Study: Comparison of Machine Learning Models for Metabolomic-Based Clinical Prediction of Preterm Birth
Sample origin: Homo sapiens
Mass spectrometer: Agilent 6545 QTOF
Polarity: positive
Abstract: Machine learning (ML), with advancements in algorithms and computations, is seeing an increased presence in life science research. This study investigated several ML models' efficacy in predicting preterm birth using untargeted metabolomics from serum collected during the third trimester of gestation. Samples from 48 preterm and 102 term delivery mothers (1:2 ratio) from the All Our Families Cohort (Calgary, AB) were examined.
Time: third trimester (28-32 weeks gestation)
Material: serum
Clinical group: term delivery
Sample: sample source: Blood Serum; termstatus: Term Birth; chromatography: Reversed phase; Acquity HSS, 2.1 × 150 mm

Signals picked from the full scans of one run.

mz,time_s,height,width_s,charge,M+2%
568.336,608,1.9e4,4,1,3
546.354,608,1.9e4,4,1,4
289.153,609,2.2e4,4,1,-
635.432,612,6.3e3,9,1,-
522.354,614,5.9e3,4,1,-
343.223,615,1.4e4,4,1,-
349.197,619,1.7e4,4,1,3
235.168,622,5.8e3,4,1,-
309.205,623,1.7e4,4,1,2
331.187,623,6.3e3,3,1,-
285.152,625,6.3e3,3,2,-
553.335,625,2.5e5,3,1,4
548.378,625,1.3e4,3,1,4
531.351,625,1.2e4,3,1,-
522.355,626,7.2e4,5,1,2
544.336,626,2.5e4,4,1,4
280.654,626,8.4e3,5,2,-
445.312,627,7.6e3,4,1,-
269.208,627,3.1e4,4,1,1
313.234,627,2.5e4,4,1,-
401.286,628,1.3e4,4,1,2
357.260,628,1.6e4,4,1,2
299.162,630,2.6e5,4,1,1
481.277,630,1.9e5,3,1,2
294.206,630,5.2e4,3,1,1
221.117,630,3.9e4,3,1,1
476.320,630,1.0e4,3,1,4
575.332,630,8.2e3,4,1,6
161.096,630,8.1e3,3,1,-
459.294,630,7.4e3,3,1,4
322.237,631,3.9e4,4,1,2
315.135,631,6.7e3,5,1,9
421.231,640,1.2e4,3,1,-
331.187,647,6.0e3,3,1,-
90.507,655,1.0e4,164,-,-
495.292,656,1.6e4,2,1,3
301.140,657,5.4e4,4,1,1
331.187,662,2.1e4,4,1,2
349.176,664,7.9e3,4,1,-
146.980,698,6.3e3,100,-,-
144.982,704,1.6e4,101,-,-
309.203,708,1.7e4,3,1,-
437.287,723,7.3e4,3,1,2
459.268,723,1.3e4,2,1,3
460.362,723,5.7e3,4,1,-
367.187,723,1.0e4,4,1,33
494.564,733,8.3e3,7,1,5
385.166,733,7.1e3,3,1,31
352.177,736,6.1e3,4,1,33
361.166,743,2.6e4,4,1,31
184.985,746,1.1e4,13,1,34
143.959,746,5.6e3,13,-,-
98.961,747,5.7e3,17,-,-
337.166,749,2.4e4,7,-,-
535.396,750,1.2e4,2,1,5
522.596,751,1.7e4,9,1,4
339.162,751,7.4e3,7,1,13
184.985,756,8.8e3,18,-,-
550.627,770,2.0e4,11,1,5
491.369,774,1.1e4,3,-,-
561.412,779,2.8e4,3,1,-
583.393,779,8.3e3,3,1,-
513.351,779,5.6e3,3,1,-
563.428,780,1.3e5,3,1,3
585.409,780,4.0e4,3,1,3
607.391,780,5.8e3,3,1,6
491.369,788,1.3e4,4,1,4
585.409,789,1.6e4,3,1,4
563.427,789,4.5e4,3,1,3
144.982,823,1.7e4,95,-,-
423.250,847,7.8e3,4,1,35
146.980,859,7.0e3,97,-,-
585.269,877,1.1e4,5,1,6
70.991,885,8.0e3,8,-,-
184.985,885,5.7e4,14,-,-
90.507,885,3.9e4,9,-,-
98.961,885,3.3e4,12,-,-
143.959,885,2.7e4,14,1,36
69.994,885,2.1e4,9,-,-
201.975,885,2.0e4,11,1,36
186.981,885,1.8e4,14,1,10
91.504,885,1.3e4,9,-,-
99.968,885,1.2e4,14,-,-
100.956,885,9.7e3,12,-,-
243.884,886,7.4e3,13,1,-
139.987,886,7.3e3,14,-,-
114.956,886,6.1e3,13,-,-
140.995,886,8.3e3,15,-,-
184.985,905,8.8e3,1,-,-
121.051,961,1.0e5,39,-,-
923.012,996,4.1e4,19,-,-
922.010,1004,2.3e5,19,-,-
922.010,1060,2.3e5,19,1,-
121.051,1061,9.8e4,19,-,-
121.051,1071,9.8e4,19,-,-
923.012,1089,4.1e4,39,-,-
121.051,1103,9.8e4,39,-,-
922.010,1138,2.3e5,19,1,-
